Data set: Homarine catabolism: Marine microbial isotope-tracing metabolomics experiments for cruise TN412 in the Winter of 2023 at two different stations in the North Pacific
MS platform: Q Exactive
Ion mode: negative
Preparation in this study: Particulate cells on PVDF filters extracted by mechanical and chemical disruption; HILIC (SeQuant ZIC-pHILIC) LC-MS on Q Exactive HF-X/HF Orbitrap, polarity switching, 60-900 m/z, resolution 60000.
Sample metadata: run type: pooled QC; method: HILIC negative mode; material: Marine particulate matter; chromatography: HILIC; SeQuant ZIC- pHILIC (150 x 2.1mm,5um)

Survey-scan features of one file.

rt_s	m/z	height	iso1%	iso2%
446	187.073	4.5e4	-	-
446	242.105	4.3e4	-	-
447	99.019	1.5e5	-	-
447	166.062	6.5e4	-	-
447	612.797	5.1e4	-	-
448	442.853	6.5e4	-	-
450	243.100	4.9e4	-	-
452	61.036	5.6e4	-	-
452	152.001	6.2e4	-	-
452	495.835	4.3e4	-	-
454	107.037	7.9e4	-	-
454	61.027	6.4e4	-	-
454	103.029	4.5e4	-	-
455	141.001	9.7e4	-	-
455	137.046	6.2e4	-	-
456	184.007	4.7e4	-	-
456	176.046	4.6e4	-	-
457	130.086	2.7e5	-	-
457	214.080	1.5e5	-	-
457	167.057	1.3e5	-	-
459	155.082	7.2e4	-	-
459	179.057	5.2e4	-	-
459	126.030	4.4e4	-	-
460	94.004	6.3e4	-	-
460	76.003	4.8e4	-	-
460	119.035	4.4e4	-	-
461	84.027	7.8e4	-	-
461	61.027	5.9e4	-	-
461	243.100	4.5e4	-	-
461	141.066	4.3e4	-	-
461	148.112	4.3e4	-	-
462	409.868	9.1e4	-	-
462	546.824	4.6e4	-	-
462	548.818	4.5e4	-	-
462	146.024	4.4e4	-	-
463	112.039	4.6e4	-	-
463	442.853	4.5e4	-	-
463	61.036	4.9e4	-	-
463	227.105	4.8e4	-	-
463	128.034	4.5e4	-	-
464	61.004	5.4e4	-	-
464	180.052	4.5e4	-	-
465	61.001	3.5e5	-	-
465	292.906	5.7e4	-	-
465	365.884	4.8e4	-	-
465	230.105	4.3e4	-	-
468	61.017	1.7e5	-	-
471	170.996	8.0e4	-	-
475	61.001	2.4e5	-	-
475	102.055	1.5e5	-	-
475	116.927	1.2e5	-	-
476	135.067	4.4e5	-	-
476	175.062	4.3e5	-	-
476	186.078	4.0e5	-	-
476	312.902	3.8e5	-	-
476	95.024	3.7e5	-	-
476	149.046	3.3e5	-	-
476	177.078	3.2e5	-	-
476	108.019	3.1e5	-	-
476	162.067	3.1e5	-	-
476	189.078	3.0e5	-	-
476	173.083	2.8e5	-	-
476	119.024	2.7e5	-	-
476	121.040	2.6e5	-	-
476	172.062	2.6e5	-	-
476	179.057	2.6e5	-	-
476	93.008	2.6e5	-	-
476	198.078	2.5e5	-	-
476	144.056	2.4e5	-	-
476	303.903	2.3e5	-	-
476	133.040	2.3e5	-	-
476	200.094	2.2e5	-	-
476	134.071	2.2e5	-	-
476	418.866	2.2e5	-	-
476	160.051	2.1e5	-	-
476	96.959	2.0e5	-	-
476	160.062	2.0e5	-	-
476	161.046	2.0e5	-	-
476	84.019	2.0e5	-	-
476	202.073	2.0e5	-	-
476	111.019	1.9e5	-	-
476	116.024	1.8e5	-	-
476	174.078	1.8e5	-	-
476	173.046	1.8e5	-	-
476	125.035	1.8e5	-	-
476	216.089	1.8e5	-	-
476	190.073	1.8e5	-	-
476	161.082	1.7e5	-	-
476	225.089	1.6e5	-	-
476	250.921	1.6e5	-	-
476	76.990	1.6e5	-	-
476	156.942	1.6e5	-	-
476	206.937	1.6e5	-	-
476	146.035	1.6e5	-	-
476	152.046	1.6e5	-	-
476	174.067	1.6e5	-	-
476	164.082	1.6e5	-	-
476	182.955	1.5e5	-	-
476	204.089	1.5e5	-	-
476	352.895	1.4e5	-	-
476	183.067	1.4e5	-	-
476	185.083	1.4e5	-	-
476	238.949	1.4e5	-	-
476	140.046	1.4e5	-	-
476	98.035	1.4e5	-	-
476	201.078	1.3e5	-	-
476	94.040	1.3e5	-	-
476	178.062	1.3e5	-	-
476	151.062	1.3e5	-	-
476	96.987	1.2e5	-	-
476	94.029	1.2e5	-	-
476	283.907	1.2e5	-	-
476	199.073	1.2e5	-	-
476	268.925	1.2e5	-	-
476	164.046	1.2e5	-	-
476	127.050	1.2e5	-	-
476	191.093	1.2e5	-	-
476	336.889	1.1e5	-	-
476	96.008	1.1e5	-	-
476	113.035	1.1e5	-	-
476	196.062	1.0e5	-	-
476	239.105	1.0e5	-	-
476	176.082	1.0e5	-	-
476	137.046	1.0e5	-	-
476	188.057	9.9e4	-	-
476	205.073	9.9e4	-	-
476	147.030	9.6e4	-	-
476	187.073	9.6e4	-	-
476	158.072	9.6e4	-	-
476	94.004	9.5e4	-	-
476	201.089	9.3e4	-	-
476	112.039	9.3e4	-	-
476	142.040	9.2e4	-	-
476	151.051	8.8e4	-	-
476	176.046	8.8e4	-	-
476	200.057	8.7e4	-	-
476	188.093	8.6e4	-	-
476	117.045	8.5e4	-	-
476	193.073	8.3e4	-	-
476	93.045	8.1e4	-	-
476	191.057	8.0e4	-	-
476	325.892	7.7e4	-	-
476	398.870	7.6e4	-	-
476	242.105	7.5e4	-	-
476	110.024	7.5e4	-	-
476	230.105	7.1e4	-	-
476	176.057	6.8e4	-	-
476	243.100	6.5e4	-	-
476	103.998	6.5e4	-	-
476	218.105	6.4e4	-	-
476	72.992	6.1e4	-	-
476	237.089	6.1e4	-	-
476	146.046	5.6e4	-	-
476	87.008	5.5e4	-	-
476	137.071	5.3e4	-	-
476	93.018	5.3e4	-	-
476	152.082	5.1e4	-	-
476	154.061	5.1e4	-	-
476	227.105	5.0e4	-	-
476	199.062	4.9e4	-	-
476	112.051	4.9e4	-	-
476	293.176	4.3e4	-	-
477	61.017	3.1e5	-	-
477	211.912	5.9e4	-	-
479	110.035	3.7e5	-	-
479	65.997	3.2e5	-	-
479	67.029	2.2e5	-	-
479	137.035	1.3e5	-	-
479	79.029	8.5e4	-	-
479	125.071	6.1e4	-	-
479	115.050	5.3e4	-	-
479	116.034	4.8e4	-	-
480	184.062	1.3e5	-	-
481	146.071	2.9e5	-	-
481	76.987	2.3e5	-	-
481	96.056	2.1e5	-	-
481	89.013	1.6e5	-	-
481	135.055	1.2e5	-	-
481	138.030	9.1e4	-	-
481	150.030	9.0e4	-	-
481	115.029	7.6e4	-	-
481	121.059	7.0e4	-	-
481	76.003	6.4e4	-	-
481	61.027	5.7e4	-	-
481	211.074	5.6e4	-	-
483	116.071	2.5e5	-	-
483	80.916	4.3e4	-	-
484	130.086	1.6e5	-	-
484	178.071	2.7e5	16	-
486	61.003	7.3e4	-	-
486	148.043	4.5e4	-	-
489	138.019	4.7e4	-	-
490	135.067	3.0e5	-	-
490	187.062	2.1e5	-	-
490	133.040	1.8e5	-	-
490	184.062	1.8e5	-	-
490	161.045	1.7e5	-	-
490	225.089	1.4e5	-	-
490	156.056	1.3e5	-	-
490	178.062	1.2e5	-	-
490	228.089	1.1e5	-	-
490	94.040	1.0e5	-	-
490	200.057	8.8e4	-	-
490	159.030	8.0e4	-	-
490	169.051	7.5e4	-	-
490	230.105	7.2e4	-	-
490	206.937	6.1e4	-	-
490	141.965	5.7e4	-	-
490	158.035	5.4e4	-	-
490	208.110	5.2e4	-	-
490	96.987	5.0e4	-	-
490	215.068	4.7e4	-	-
490	123.962	4.5e4	-	-
491	87.008	5.9e4	-	-
491	61.005	5.4e4	-	-
491	134.048	5.2e4	-	-
491	145.983	4.6e4	-	-
493	378.873	4.6e4	-	-
493	212.018	4.5e4	-	-
494	150.016	7.4e4	-	-
494	61.027	5.7e4	-	-
494	61.002	2.1e5	-	-
494	146.972	1.1e5	-	-
494	135.970	7.9e4	-	-
494	125.990	7.6e4	-	-
494	252.938	7.2e4	-	-
494	129.031	6.3e4	-	-
494	209.969	5.0e4	-	-
494	292.930	4.8e4	-	-
495	79.956	2.0e5	-	-
495	159.077	4.3e4	-	-
496	106.980	1.4e5	-	-
496	129.038	1.0e5	-	-
496	144.957	7.7e4	-	-
497	162.041	1.3e5	-	-
498	186.965	5.7e4	-	-
499	76.987	6.8e4	-	-
499	142.962	4.5e4	-	-
500	172.062	1.3e5	-	-
503	109.005	5.7e4	-	-
503	117.045	4.7e4	-	-
503	337.906	4.7e4	-	-
503	211.912	4.5e4	-	-
504	61.017	1.8e5	-	-
504	267.074	1.2e5	-	-
504	204.089	8.3e4	-	-
504	151.050	5.3e4	-	-
504	199.073	4.4e4	-	-
504	132.019	4.3e4	-	-
505	139.016	2.1e5	-	-
505	212.132	4.5e4	-	-
506	61.005	5.9e4	-	-
506	148.112	4.7e4	-	-
507	61.001	4.0e5	-	-
507	66.008	3.5e5	-	-
507	159.067	2.9e5	-	-
507	110.035	2.9e5	-	-
507	95.024	2.8e5	-	-
507	107.024	2.7e5	-	-
507	65.997	2.6e5	-	-
507	111.055	2.3e5	-	-
507	149.046	1.6e5	-	-
507	125.035	1.4e5	-	-
507	69.008	1.2e5	-	-
507	184.062	9.9e4	-	-
507	185.083	8.8e4	-	-
507	140.046	8.6e4	-	-
507	174.067	7.5e4	-	-
507	127.050	7.1e4	-	-
507	137.046	6.1e4	-	-
507	94.004	6.0e4	-	-
507	146.054	5.8e4	-	-
507	193.073	5.8e4	-	-
507	93.045	4.4e4	-	-
507	135.019	4.4e4	-	-
508	148.051	4.3e5	-	-
508	130.040	4.2e5	-	-
508	136.051	4.0e5	-	-
508	157.051	3.8e5	-	-
508	118.040	3.8e5	-	-
508	131.035	3.7e5	-	-
508	123.055	3.5e5	-	-
508	134.035	3.5e5	-	-
508	163.062	3.4e5	-	-
508	150.066	3.3e5	-	-
508	122.035	3.0e5	-	-
508	90.009	2.7e5	-	-
508	147.067	2.5e5	-	-
508	138.066	2.1e5	-	-
508	162.067	2.0e5	-	-
508	186.078	2.0e5	-	-
508	146.071	1.8e5	-	-
508	173.083	1.6e5	-	-
508	144.056	1.6e5	-	-
508	189.078	1.5e5	-	-
508	89.013	1.4e5	-	-
508	116.024	1.3e5	-	-
508	135.055	1.2e5	-	-
508	135.030	9.3e4	-	-
508	165.077	8.1e4	-	-
508	166.062	7.9e4	-	-
508	117.020	6.4e4	-	-
508	169.051	6.1e4	-	-
508	115.029	6.1e4	-	-
508	256.236	5.8e4	-	-
508	164.046	5.7e4	-	-
508	243.100	5.6e4	-	-
508	228.089	5.4e4	-	-
508	112.039	5.2e4	-	-
508	188.057	5.2e4	-	-
508	203.082	4.6e4	-	-
509	158.072	5.7e4	-	-
510	76.987	1.4e5	-	-
510	212.017	4.5e4	-	-
511	103.039	5.1e4	-	-
511	72.008	4.6e4	-	-
512	82.029	4.0e5	-	-
512	201.089	5.1e4	-	-
512	134.048	4.3e4	-	-
513	73.016	4.3e4	-	-
514	239.140	5.0e4	-	-
516	150.016	5.4e4	-	-
517	95.024	2.1e5	-	-
518	235.121	4.8e4	-	-
518	367.882	4.4e4	-	-
519	76.969	4.3e5	-	-
521	146.045	7.4e4	-	-
521	337.906	4.5e4	-	-
524	61.017	4.2e5	-	-
525	95.979	1.8e5	-	-
525	214.080	1.7e5	-	-
525	146.965	7.1e4	-	-
525	283.907	5.9e4	-	-
526	378.874	6.5e4	-	-
526	398.870	5.7e4	-	-
527	325.891	5.7e4	-	-
528	135.030	5.7e4	-	-
528	148.062	4.4e4	-	-
528	137.071	4.4e4	-	-
529	242.078	6.3e4	-	-
529	484.838	4.4e4	-	-
529	109.005	4.3e4	-	-
530	139.016	1.4e5	-	-
530	180.052	7.5e4	-	-
530	336.889	5.8e4	-	-
531	345.888	6.3e4	-	-
531	250.921	6.0e4	-	-
533	76.987	1.4e5	-	-
533	61.002	1.3e5	-	-
534	107.043	3.3e5	-	-
534	122.035	2.8e5	-	-
534	107.024	2.4e5	-	-
534	121.040	1.9e5	-	-
534	134.071	1.4e5	-	-
534	173.046	1.2e5	-	-
534	190.073	1.1e5	-	-
534	119.060	1.1e5	-	-
534	162.078	1.0e5	-	-
534	133.040	9.5e4	-	-
534	204.089	6.5e4	-	-
534	203.093	6.1e4	-	-
534	155.036	5.9e4	-	-
534	188.057	5.8e4	-	-
534	193.073	5.7e4	-	-
534	237.089	5.7e4	-	-
534	169.051	5.2e4	-	-
534	205.073	4.8e4	-	-
534	211.074	4.8e4	-	-
534	176.057	4.8e4	-	-
534	187.062	1.1e5	-	-
534	117.045	7.1e4	-	-
534	164.046	7.0e4	-	-
534	228.089	6.7e4	-	-
534	115.029	6.3e4	-	-
534	76.003	5.9e4	-	-
534	79.029	5.3e4	-	-
534	137.046	5.1e4	-	-
534	191.057	4.7e4	-	-
535	115.075	1.6e5	-	-
535	160.097	5.0e4	-	-
535	259.920	4.8e4	-	-
536	409.867	4.7e4	-	-
537	172.957	1.3e5	-	-
537	84.027	6.6e4	-	-
537	116.034	5.6e4	-	-
537	101.023	5.6e4	-	-
537	95.975	4.8e4	-	-
537	112.039	4.5e4	-	-
538	356.885	6.9e4	-	-
538	352.894	5.9e4	-	-
539	440.860	5.8e4	-	-
540	61.017	4.4e5	-	-
540	303.903	7.4e4	-	-
540	212.235	4.4e4	-	-
541	150.041	3.2e5	-	-
541	102.055	1.6e5	-	-
541	292.906	6.9e4	-	-
541	211.912	6.6e4	-	-
542	61.017	2.4e5	-	-
542	389.871	5.2e4	-	-
